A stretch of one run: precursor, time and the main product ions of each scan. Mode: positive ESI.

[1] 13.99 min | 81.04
<peaks>
[53.9977,35]
[54.0343,100]
[64.0832,4]
</peaks>

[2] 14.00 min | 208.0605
<peaks>
[53.0024,13]
[65.0388,16]
[93.0335,12]
[106.0651,5]
[107.0730,2]
[121.0281,29]
[134.0596,21]
[162.0551,100]
[208.0616,52]
</peaks>

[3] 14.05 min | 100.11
<peaks>
[55.0544,39]
[72.0811,26]
[83.0851,12]
[100.1125,100]
</peaks>

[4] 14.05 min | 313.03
<peaks>
[56.9652,100]
[71.9517,21]
[84.9594,12]
[98.9839,35]
[106.9680,5]
[116.9862,7]
[134.9963,12]
[143.0018,31]
[161.0111,65]
[162.9925,8]
[177.0065,9]
[179.0226,12]
[184.0280,7]
[186.9923,7]
[205.0017,12]
[223.0115,35]
[248.9938,8]
[267.0014,21]
</peaks>

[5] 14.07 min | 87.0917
<peaks>
[53.0390,10]
[58.0656,7]
[70.0650,100]
[87.0919,15]
</peaks>

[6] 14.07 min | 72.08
<peaks>
[55.0547,25]
[56.0498,2]
[57.0575,15]
[72.0810,100]
</peaks>

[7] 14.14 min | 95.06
<peaks>
[53.9977,100]
[54.0343,71]
[68.0496,13]
[95.0607,49]
</peaks>

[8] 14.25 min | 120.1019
<peaks>
[53.0023,4]
[56.0498,20]
[58.0656,36]
[64.0715,3]
[71.0822,3]
[84.0810,66]
[102.0908,100]
[120.1014,49]
</peaks>

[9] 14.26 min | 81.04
<peaks>
[53.9977,24]
[54.0343,100]
</peaks>

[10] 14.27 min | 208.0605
<peaks>
[53.0025,13]
[65.0389,13]
[79.0538,3]
[93.0338,11]
[106.0653,5]
[107.0730,3]
[121.0282,29]
[134.0597,22]
[162.0553,100]
[208.0617,53]
</peaks>

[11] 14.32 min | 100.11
<peaks>
[55.0546,31]
[57.0577,3]
[57.0888,3]
[72.0809,29]
[100.1123,100]
</peaks>

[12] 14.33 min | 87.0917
<peaks>
[53.0389,14]
[58.0656,7]
[70.0654,100]
[87.0918,17]
</peaks>

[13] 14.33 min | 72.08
<peaks>
[55.0547,21]
[56.0497,2]
[57.0578,12]
[72.0810,100]
</peaks>

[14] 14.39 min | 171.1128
<peaks>
[55.0543,13]
[57.0574,10]
[72.0445,26]
[72.0810,9]
[83.0851,4]
[84.0802,12]
[89.0707,6]
[100.1115,5]
[108.0805,11]
[111.0920,5]
[112.0758,3]
[125.1077,100]
[154.0867,6]
[171.1136,82]
</peaks>

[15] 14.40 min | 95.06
<peaks>
[53.9977,100]
[54.0342,32]
[64.0759,5]
[95.0601,35]
</peaks>

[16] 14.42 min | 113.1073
<peaks>
[53.0389,7]
[56.0498,7]
[58.0655,11]
[70.0650,100]
[72.0810,3]
[79.0545,3]
[81.0571,8]
[94.0649,3]
[95.0601,3]
[96.0809,76]
[113.1069,37]
</peaks>

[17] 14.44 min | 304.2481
<peaks>
[53.0028,4]
[55.0544,9]
[69.0700,74]
[83.0851,3]
[111.1164,100]
[164.9197,4]
[199.1685,13]
</peaks>

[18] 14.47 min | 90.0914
<peaks>
[55.0543,5]
[57.0574,3]
[70.0650,12]
[72.0806,100]
[90.0913,45]
</peaks>

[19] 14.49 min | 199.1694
<peaks>
[53.0026,9]
[55.0543,18]
[69.0700,100]
[71.0492,3]
[83.0851,3]
[111.1163,66]
[156.0648,6]
[158.1549,3]
[171.0880,7]
</peaks>

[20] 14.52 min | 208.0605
<peaks>
[53.0024,10]
[65.0388,11]
[93.0335,10]
[106.0651,6]
[121.0282,28]
[134.0596,19]
[162.0551,100]
[208.0616,46]
</peaks>

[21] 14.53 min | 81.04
<peaks>
[53.9977,25]
[54.0343,100]
[57.9461,4]
</peaks>

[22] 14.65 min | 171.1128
<peaks>
[55.0543,9]
[57.0574,9]
[70.0649,2]
[72.0447,23]
[72.0805,12]
[84.0810,12]
[89.0707,11]
[95.0311,2]
[100.1115,10]
[108.0805,13]
[111.0923,17]
[113.1069,5]
[120.9839,2]
[125.1077,100]
[171.1134,87]
</peaks>

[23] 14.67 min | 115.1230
<peaks>
[55.0544,36]
[57.0575,8]
[72.0805,100]
[74.0965,27]
[98.0961,6]
[115.1233,6]
</peaks>

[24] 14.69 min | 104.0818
<peaks>
[58.0655,6]
[60.0558,5]
[62.0602,85]
[69.0449,7]
[87.0549,25]
[104.0822,100]
</peaks>

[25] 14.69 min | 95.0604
<peaks>
[53.9978,100]
[54.0344,43]
[68.0496,6]
[95.0601,75]
</peaks>

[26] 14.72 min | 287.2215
<peaks>
[53.0023,6]
[55.0547,11]
[65.9247,4]
[69.0701,100]
[71.0492,4]
[86.9472,6]
[98.1339,5]
[111.1165,97]
[140.8275,5]
</peaks>

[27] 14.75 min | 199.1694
<peaks>
[53.0026,8]
[55.0547,16]
[69.0700,100]
[71.0492,4]
[111.1163,73]
[156.0648,3]
[158.1549,2]
[171.0881,7]
</peaks>

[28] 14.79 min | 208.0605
<peaks>
[53.0024,13]
[65.0389,12]
[93.0336,9]
[106.0650,7]
[121.0281,27]
[134.0597,21]
[162.0552,100]
[208.0616,52]
</peaks>

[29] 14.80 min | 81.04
<peaks>
[53.9977,31]
[54.0343,100]
</peaks>

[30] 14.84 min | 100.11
<peaks>
[55.0543,40]
[58.0651,3]
[72.0805,35]
[83.0851,6]
[100.1124,100]
</peaks>

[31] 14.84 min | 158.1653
<peaks>
[70.0650,64]
[72.0810,100]
[81.0156,5]
[87.0703,5]
[87.0911,8]
[98.0969,83]
[101.0299,5]
[102.0909,7]
[114.1107,6]
[141.1386,24]
[148.1365,6]
[158.1662,8]
</peaks>

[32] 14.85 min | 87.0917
<peaks>
[53.0390,11]
[58.0656,5]
[70.0650,100]
[74.0965,9]
[87.0920,15]
</peaks>

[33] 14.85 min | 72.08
<peaks>
[55.0547,22]
[56.0497,3]
[57.0578,11]
[72.0810,100]
</peaks>

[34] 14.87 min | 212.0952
<peaks>
[53.0026,1]
[58.0652,15]
[59.0495,3]
[70.0649,1]
[72.0806,11]
[88.0755,4]
[90.0915,8]
[103.0546,1]
[123.0109,12]
[139.0393,1]
[141.0211,1]
[141.1387,1]
[166.0873,1]
[168.0685,4]
[171.1114,1]
[195.0663,1]
[212.0959,100]
</peaks>

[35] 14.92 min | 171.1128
<peaks>
[55.0546,10]
[57.0573,14]
[58.0655,3]
[67.0008,2]
[70.0649,3]
[72.0446,28]
[72.0804,11]
[84.0809,11]
[89.0707,13]
[96.0684,3]
[100.1124,11]
[108.0804,13]
[111.0921,21]
[113.1080,5]
[125.1076,100]
[154.0849,2]
[155.9724,2]
[171.1132,96]
</peaks>

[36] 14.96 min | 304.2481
<peaks>
[53.0027,6]
[55.0547,12]
[69.0700,78]
[83.0851,3]
[111.1163,100]
[199.1683,11]
</peaks>

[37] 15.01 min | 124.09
<peaks>
[56.0728,5]
[83.0599,23]
[120.0976,6]
[124.0867,100]
</peaks>

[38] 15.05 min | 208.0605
<peaks>
[53.0028,11]
[65.0387,11]
[79.0538,2]
[93.0332,10]
[106.0650,3]
[121.0279,30]
[134.0595,20]
[162.0549,100]
[208.0613,61]
</peaks>

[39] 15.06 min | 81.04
<peaks>
[53.9977,32]
[54.0343,100]
</peaks>

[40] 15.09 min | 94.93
<peaks>
[53.9978,100]
[54.0343,42]
[56.0832,5]
[68.0497,8]
[94.9293,73]
</peaks>

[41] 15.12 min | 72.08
<peaks>
[55.0547,24]
[56.0498,2]
[57.0574,12]
[72.0810,100]
</peaks>

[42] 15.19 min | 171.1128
<peaks>
[55.0543,6]
[57.0573,4]
[71.9650,3]
[72.0445,26]
[72.0810,11]
[83.0858,4]
[84.0809,11]
[89.0707,11]
[96.0684,3]
[100.1125,13]
[108.0804,11]
[111.0919,18]
[113.1069,4]
[118.9156,3]
[125.1076,100]
[130.1586,3]
[154.0867,4]
[171.1133,96]
</peaks>

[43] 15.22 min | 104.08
<peaks>
[58.0655,28]
[62.0603,76]
[78.9419,4]
[87.0549,20]
[104.0823,100]
</peaks>

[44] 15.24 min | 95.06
<peaks>
[53.9978,100]
[54.0344,39]
[61.0673,4]
[68.0496,9]
[76.9769,4]
[95.0602,56]
</peaks>

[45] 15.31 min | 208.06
<peaks>
[53.0026,9]
[65.0387,10]
[93.0334,10]
[106.0650,2]
[121.0281,27]
[134.0594,15]
[162.0550,100]
[190.1084,3]
[208.0615,47]
</peaks>

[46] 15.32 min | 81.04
<peaks>
[50.9458,6]
[53.9977,39]
[54.0343,100]
</peaks>

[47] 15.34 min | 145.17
<peaks>
[58.0655,3]
[62.9293,100]
[80.9396,3]
[100.1124,2]
[103.9552,6]
[121.9667,97]
</peaks>

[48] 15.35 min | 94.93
<peaks>
[53.9978,69]
[54.0343,37]
[68.0496,9]
[94.9293,100]
</peaks>

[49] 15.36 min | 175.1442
<peaks>
[60.0810,18]
[70.0650,100]
[116.0709,41]
[175.1447,7]
</peaks>

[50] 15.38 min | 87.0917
<peaks>
[53.0390,14]
[58.0656,8]
[70.0650,100]
[87.0920,15]
</peaks>

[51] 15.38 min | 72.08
<peaks>
[53.0389,1]
[55.0547,22]
[56.0497,2]
[57.0578,11]
[72.0810,100]
</peaks>

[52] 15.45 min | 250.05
<peaks>
[60.0810,9]
[104.1065,100]
[139.1545,5]
[160.9672,47]
[250.0514,58]
</peaks>

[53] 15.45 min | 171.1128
<peaks>
[55.0547,12]
[57.0574,13]
[70.0655,4]
[72.0446,38]
[72.0811,22]
[77.0821,3]
[83.0851,6]
[84.0810,6]
[89.0707,14]
[108.0805,13]
[111.0920,22]
[113.1069,4]
[125.1076,100]
[154.0868,4]
[171.1133,99]
</peaks>

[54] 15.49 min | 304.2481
<peaks>
[53.0024,5]
[55.0544,12]
[69.0700,79]
[83.0859,4]
[111.1164,100]
[199.1687,13]
</peaks>

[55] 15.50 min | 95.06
<peaks>
[53.9978,100]
[54.0342,38]
[56.9211,4]
[68.0496,23]
[95.0601,75]
</peaks>

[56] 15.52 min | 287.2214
<peaks>
[51.8057,4]
[53.2996,4]
[55.0547,10]
[60.4181,4]
[69.0699,100]
[71.3204,4]
[78.1497,4]
[84.2157,4]
[111.1174,84]
</peaks>

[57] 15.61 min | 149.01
<peaks>
[59.0493,15]
[62.9294,47]
[73.0649,16]
[125.9974,100]
</peaks>

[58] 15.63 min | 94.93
<peaks>
[53.9978,67]
[54.0343,38]
[68.0497,6]
[94.9293,100]
</peaks>

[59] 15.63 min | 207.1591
<peaks>
[55.0547,15]
[57.0701,45]
[59.9280,5]
[89.0595,100]
[107.0709,7]
[124.0867,15]
[133.0859,10]
[151.0959,8]
[165.1997,6]
</peaks>

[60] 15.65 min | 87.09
<peaks>
[53.0391,12]
[58.0656,5]
[70.0651,100]
[87.0920,14]
</peaks>

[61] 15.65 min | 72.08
<peaks>
[53.0389,1]
[55.0547,20]
[56.0497,2]
[57.0578,12]
[72.0810,100]
</peaks>

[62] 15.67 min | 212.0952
<peaks>
[53.0025,3]
[58.0656,16]
[59.0494,3]
[70.0649,1]
[72.0806,13]
[88.0755,4]
[90.0913,8]
[123.0108,12]
[141.0210,1]
[166.0872,1]
[168.0685,4]
[195.0663,1]
[212.0959,100]
</peaks>

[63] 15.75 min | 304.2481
<peaks>
[53.0024,4]
[55.0544,10]
[69.0701,74]
[83.0854,3]
[111.1165,100]
[199.1687,15]
</peaks>

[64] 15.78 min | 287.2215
<peaks>
[53.0026,5]
[55.0547,21]
[69.0700,100]
[81.9708,4]
[83.0858,4]
[105.8829,4]
[111.1164,100]
[160.0795,5]
[262.3257,4]
</peaks>

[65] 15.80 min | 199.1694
<peaks>
[53.0026,9]
[55.0547,19]
[69.0700,100]
[70.0649,2]
[74.0964,3]
[83.0858,3]
[111.1163,76]
[156.0648,3]
[171.0880,3]
[179.1294,6]
</peaks>

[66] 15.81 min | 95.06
<peaks>
[53.9977,100]
[54.0342,25]
[68.0496,9]
[95.0600,83]
</peaks>

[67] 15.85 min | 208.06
<peaks>
[53.0023,9]
[58.0655,5]
[65.0387,12]
[79.0538,3]
[89.0596,3]
[93.0334,10]
[106.0651,3]
[107.0730,2]
[108.0070,2]
[121.0282,31]
[134.0599,17]
[162.0550,100]
[190.1081,17]
[208.0618,40]
</peaks>

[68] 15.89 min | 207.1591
<peaks>
[55.9262,5]
[57.0700,34]
[83.0600,7]
[83.0858,5]
[89.0595,100]
[101.0964,9]
[107.0709,7]
[133.0859,8]
[151.0977,13]
[165.1131,7]
</peaks>

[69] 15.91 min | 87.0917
<peaks>
[53.0390,11]
[58.0655,6]
[70.0650,100]
[87.0919,15]
</peaks>

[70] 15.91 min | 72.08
<peaks>
[53.0389,1]
[55.0547,22]
[56.0497,2]
[57.0574,10]
[72.0810,100]
</peaks>

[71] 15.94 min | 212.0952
<peaks>
[53.0023,2]
[58.0653,16]
[59.0495,3]
[70.0649,2]
[72.0806,12]
[88.0755,4]
[90.0914,9]
[123.0109,12]
[141.0210,1]
[166.0548,1]
[166.0873,1]
[168.0680,5]
[212.0959,100]
</peaks>

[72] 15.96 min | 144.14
<peaks>
[50.9658,3]
[58.0655,4]
[72.0806,100]
[73.0839,6]
[98.0960,5]
[100.1115,24]
[101.1157,17]
[129.0835,4]
[144.1374,8]
</peaks>

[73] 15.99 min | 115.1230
<peaks>
[53.0389,3]
[55.0547,33]
[57.0575,5]
[70.0649,2]
[72.0810,100]
[74.0964,24]
[98.0968,4]
[115.1233,4]
</peaks>

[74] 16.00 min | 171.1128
<peaks>
[55.0547,9]
[57.0573,9]
[70.0655,2]
[72.0445,23]
[72.0810,12]
[83.0858,5]
[84.0810,9]
[89.0707,11]
[100.1115,5]
[108.0805,5]
[111.0920,14]
[125.1076,100]
[146.9771,2]
[171.1131,76]
</peaks>

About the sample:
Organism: Homo sapiens
Instrument: Q Exactive
Study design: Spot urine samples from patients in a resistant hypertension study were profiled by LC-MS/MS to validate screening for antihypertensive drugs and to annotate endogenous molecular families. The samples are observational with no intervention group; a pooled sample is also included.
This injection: material: urine; extract: chloroform/methanol/water (1:3:1); clinical group: resistant hypertension patients; smoking: NonSmoker; method: pHILIC, Q Exactive, positive mode MS/MS
Project: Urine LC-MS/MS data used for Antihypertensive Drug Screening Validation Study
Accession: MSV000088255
